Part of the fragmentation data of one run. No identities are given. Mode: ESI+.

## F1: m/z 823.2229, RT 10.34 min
# LOW ABUNDANCE (<10%)
81.030 183.143 294.200 324.205 380.756 391.255 473.971 525.364 663.478 671.439 699.482 774.529 774.862 777.744 779.921 794.424 819.184 820.811 821.091 821.239
# LESS ABUNDANT (10-40%)
175.132 744.851 775.541 819.236 819.543 820.071 821.567
# ABUNDANT (>40%)
823.228

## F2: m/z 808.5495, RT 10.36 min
# LOW ABUNDANCE (<10%)
150.092 151.098 157.125 197.089 317.975 325.217 642.726 679.460 725.483 747.691 788.880 804.810 805.093
# LESS ABUNDANT (10-40%)
197.112 335.241 726.157 759.854 789.209 804.219 804.544 804.880 805.218 806.079 806.224 806.902
# ABUNDANT (>40%)
805.573 806.588 808.549

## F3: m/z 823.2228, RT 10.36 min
# LOW ABUNDANCE (<10%)
87.047 233.172 233.818 359.240 435.288 438.296 474.318 556.504 670.683 725.488 726.171 729.484 759.843 774.193 774.868 795.543 808.545 816.007 816.710 818.907 819.309 819.530 819.584 820.096 820.587 821.592
# LESS ABUNDANT (10-40%)
819.220
# ABUNDANT (>40%)
823.229

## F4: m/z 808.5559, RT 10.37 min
# LOW ABUNDANCE (<10%)
187.036 223.806 233.042 335.232 350.235 505.344 518.329 533.857 709.489 720.498 744.848 763.653 789.221 789.583 804.840 805.892 806.191 806.509 806.747 806.807
# LESS ABUNDANT (10-40%)
804.207 804.546 804.876 805.070 806.087 806.579
# ABUNDANT (>40%)
805.580 808.553

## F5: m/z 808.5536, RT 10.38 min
# LOW ABUNDANCE (<10%)
80.950 99.069 195.149 284.202 380.250 419.257 508.251 670.232 680.715 748.513 759.244 759.850 759.897 774.874 779.558 784.224 788.869 789.213 804.224 804.901 805.985 806.650 806.906
# LESS ABUNDANT (10-40%)
804.560 805.570 806.082 806.579
# ABUNDANT (>40%)
808.549

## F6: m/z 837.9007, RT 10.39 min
# LOW ABUNDANCE (<10%)
259.191 273.182 305.871 386.776 395.233 411.286 495.827 496.332 557.388 583.407 603.425 613.906 725.848 726.148 759.525 761.599 778.543 834.571 835.927 836.108 836.219
# LESS ABUNDANT (10-40%)
835.604
# ABUNDANT (>40%)
837.901

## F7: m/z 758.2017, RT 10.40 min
# LESS ABUNDANT (10-40%)
129.984 175.130 225.110 233.182 244.167 273.189 302.211 313.202 317.867 467.307 496.835 503.327 518.364 532.360 547.340 563.387 607.398 742.537 754.489 754.544 754.574 755.173 755.473 755.514 756.517
# ABUNDANT (>40%)
754.835 755.849 758.196

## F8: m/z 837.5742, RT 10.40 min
# LOW ABUNDANCE (<10%)
175.136 248.163 321.184 321.704 383.170 438.299 445.301 467.305 469.333 583.388 583.450 671.470 710.468 726.503 759.519 759.856 774.867 786.249 800.188 825.313 833.558 834.234 835.828
# LESS ABUNDANT (10-40%)
173.082 834.562 835.597 835.908
# ABUNDANT (>40%)
837.569

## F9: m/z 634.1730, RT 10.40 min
# LOW ABUNDANCE (<10%)
204.988 255.127 311.178 329.041 345.199 345.297 351.224 395.245 416.268 431.776 435.243 532.329 573.913 630.454 631.541 632.078
# LESS ABUNDANT (10-40%)
247.827 419.235 420.233 425.763 625.918 630.940 631.454 632.649
# ABUNDANT (>40%)
634.171

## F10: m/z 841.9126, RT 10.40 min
# LOW ABUNDANCE (<10%)
117.092 175.131 367.227 679.418 706.463 759.880 774.881 788.876 801.532 823.585 825.563 826.067 837.667 838.761 838.967 839.257 839.574 840.088 840.343
# LESS ABUNDANT (10-40%)
789.214 837.563 838.575 838.903 839.837 841.912
# ABUNDANT (>40%)
837.900 838.235

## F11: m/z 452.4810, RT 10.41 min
# LOW ABUNDANCE (<10%)
95.085 139.075 151.028 174.990 189.016 193.082 200.207 209.070 235.116 247.059 262.149 280.223 281.100 295.103 307.109 311.172 324.113 325.164 337.166 339.138 341.153 368.995 388.235 395.205 397.194 447.269
# LESS ABUNDANT (10-40%)
228.234
# ABUNDANT (>40%)
452.485

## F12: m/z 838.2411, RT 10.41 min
# LOW ABUNDANCE (<10%)
117.088 244.166 325.211 383.939 432.304 563.424 583.904 619.389 759.524 759.724 759.850 760.179 774.527 781.531 782.445 802.105 834.569 834.616 835.077
# LESS ABUNDANT (10-40%)
583.392 835.596 835.920 836.095 836.248 836.576
# ABUNDANT (>40%)
838.234

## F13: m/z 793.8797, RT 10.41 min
# LESS ABUNDANT (10-40%)
143.096 329.172 380.249 467.279 493.336 545.891 631.349 633.436 735.166 760.210 774.178 774.538 774.862 775.202 778.183 782.604 789.544 790.542 791.062 791.530 791.896 792.054 792.218
# ABUNDANT (>40%)
789.870 790.205 793.869

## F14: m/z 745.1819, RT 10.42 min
# LOW ABUNDANCE (<10%)
87.045 99.078 101.066 101.093 117.092 137.105 157.108 175.132 233.173 273.159 312.705 351.228 383.258 389.253 621.420 704.459 725.500 725.833 726.169 726.497 729.242 741.168 741.493 742.495 742.843 743.186 743.512
# ABUNDANT (>40%)
745.179

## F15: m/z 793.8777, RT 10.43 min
# LOW ABUNDANCE (<10%)
204.157 759.871 783.879 791.750
# LESS ABUNDANT (10-40%)
233.177 248.160 337.229 437.278 503.332 677.439 740.827 745.185 760.193 774.191 774.536 775.195 775.540 789.549 790.216 790.543 790.893 791.045 791.112 791.161 791.552 791.892
# ABUNDANT (>40%)
789.873 793.876

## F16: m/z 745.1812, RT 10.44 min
# LOW ABUNDANCE (<10%)
108.087 117.092 166.128 175.132 244.162 247.832 267.182 325.221 409.269 445.282 467.307 510.323 662.965 725.826 725.988 726.157 726.493 735.483 737.501 741.499 742.012 743.181 743.502
# ABUNDANT (>40%)
745.177

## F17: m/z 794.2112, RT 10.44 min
# LESS ABUNDANT (10-40%)
157.119 166.134 197.122 202.165 258.824 340.224 392.795 445.266 474.807 618.934 619.395 740.187 740.492 760.163 773.499 774.194 774.528 790.537 790.578 790.870 791.061 791.217 791.482 791.564 792.217 792.550
# ABUNDANT (>40%)
794.209

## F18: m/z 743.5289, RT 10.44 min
# LESS ABUNDANT (10-40%)
175.134 186.127 297.198 322.196 389.250 409.268 496.320 579.328 603.411 680.458 690.644 700.308 725.826 737.508 741.201 741.515
# ABUNDANT (>40%)
447.295 726.165 739.771 740.168 740.245 740.502 740.849 743.536

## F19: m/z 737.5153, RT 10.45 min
# LESS ABUNDANT (10-40%)
99.085 101.098 155.110 157.132 175.135 186.124 187.135 221.138 233.180 247.831 267.177 285.866 438.784 487.321 525.380 537.341 611.419 621.406 734.541 735.012
# ABUNDANT (>40%)
177.120 554.364 733.536 734.036 734.823 735.161 735.502 735.834

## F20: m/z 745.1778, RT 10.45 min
# LOW ABUNDANCE (<10%)
99.076 117.093 157.121 175.135 186.121 233.170 273.189 325.216 409.263 429.284 438.288 447.292 467.312 496.332 563.374 583.406 725.491 725.840 737.506 741.526 742.522 742.858 742.985 743.190 743.529
# ABUNDANT (>40%)
745.178

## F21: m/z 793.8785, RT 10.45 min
# LOW ABUNDANCE (<10%)
359.108 583.390 705.811 709.032 743.485 745.840 769.136 775.883
# LESS ABUNDANT (10-40%)
315.887 351.232 404.286 429.286 464.846 691.915 721.807 735.825 744.864 769.179 774.535 790.056 790.487 790.540 791.893
# ABUNDANT (>40%)
789.874 793.876

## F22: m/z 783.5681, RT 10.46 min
# LESS ABUNDANT (10-40%)
157.107 277.228 380.237 409.261 445.282 504.329 583.389 663.440 725.495 725.830 726.157 759.537 760.194 761.189 779.204 779.484 779.543 779.868 780.188 780.238 780.546 780.861 781.050 781.349 781.537
# ABUNDANT (>40%)
759.855 760.524 783.570

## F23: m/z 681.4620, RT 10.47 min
# ABUNDANT (>40%)
235.091 239.164 271.172 273.192 279.056 314.185 323.274 344.897 421.929 437.284 467.322 497.963 511.301 539.246 542.972 599.421 621.422 634.692 648.104 659.622 677.485 677.934 678.446 678.773 678.970 679.438

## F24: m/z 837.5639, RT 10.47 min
# LOW ABUNDANCE (<10%)
255.082 363.911 402.947 409.280 438.289 499.681 554.865 590.411 591.905 671.464 755.021 759.850 760.168 764.228 778.522 779.200 779.532 795.297 807.532 811.567 833.291 833.560 834.077 835.910 836.008
# LESS ABUNDANT (10-40%)
583.387 835.585
# ABUNDANT (>40%)
837.563

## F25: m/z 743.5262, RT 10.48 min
# LESS ABUNDANT (10-40%)
99.081 108.090 130.101 159.140 166.120 233.174 247.831 306.217 344.908 363.911 389.258 448.300 505.331 554.373 561.361 563.407 719.511 737.498 739.987 741.059 741.508 741.578 741.773
# ABUNDANT (>40%)
438.285 740.172 740.245 740.512 740.839

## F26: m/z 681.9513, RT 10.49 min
# LESS ABUNDANT (10-40%)
81.029 151.074 184.890 217.097 224.170 263.201 271.105 272.169 293.008 389.739 467.311 496.345 607.396 611.621 612.869 613.384 670.435 678.436 678.586 678.673
# ABUNDANT (>40%)
625.607 679.461 681.947

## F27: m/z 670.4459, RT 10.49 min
# LESS ABUNDANT (10-40%)
159.090 264.168 282.282 313.205 315.886 316.211 341.158 345.228 372.259 393.161 409.258 425.174 481.803 523.325 530.324 531.985 648.204 655.970 656.686 666.951 666.992 667.129 667.182 667.314 667.471 667.980 668.125
# ABUNDANT (>40%)
670.449

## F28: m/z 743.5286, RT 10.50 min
# LESS ABUNDANT (10-40%)
99.079 117.089 157.101 175.125 185.119 215.147 325.213 409.265 496.832 505.336 561.358 725.816 739.482 739.518 739.780 740.039 740.993
# ABUNDANT (>40%)
81.030 186.125 247.826 305.871 438.285 447.297 740.175 740.506 740.836 741.177 743.528

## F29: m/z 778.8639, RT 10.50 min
# LESS ABUNDANT (10-40%)
139.079 197.117 238.158 408.267 441.963 452.297 545.701 573.372 707.590 710.465 725.495 726.157 738.487 744.846 759.844 760.189 760.592 761.188 763.733 766.426 774.527 775.826 776.250 776.542
# ABUNDANT (>40%)
774.862 775.205 775.547 778.864
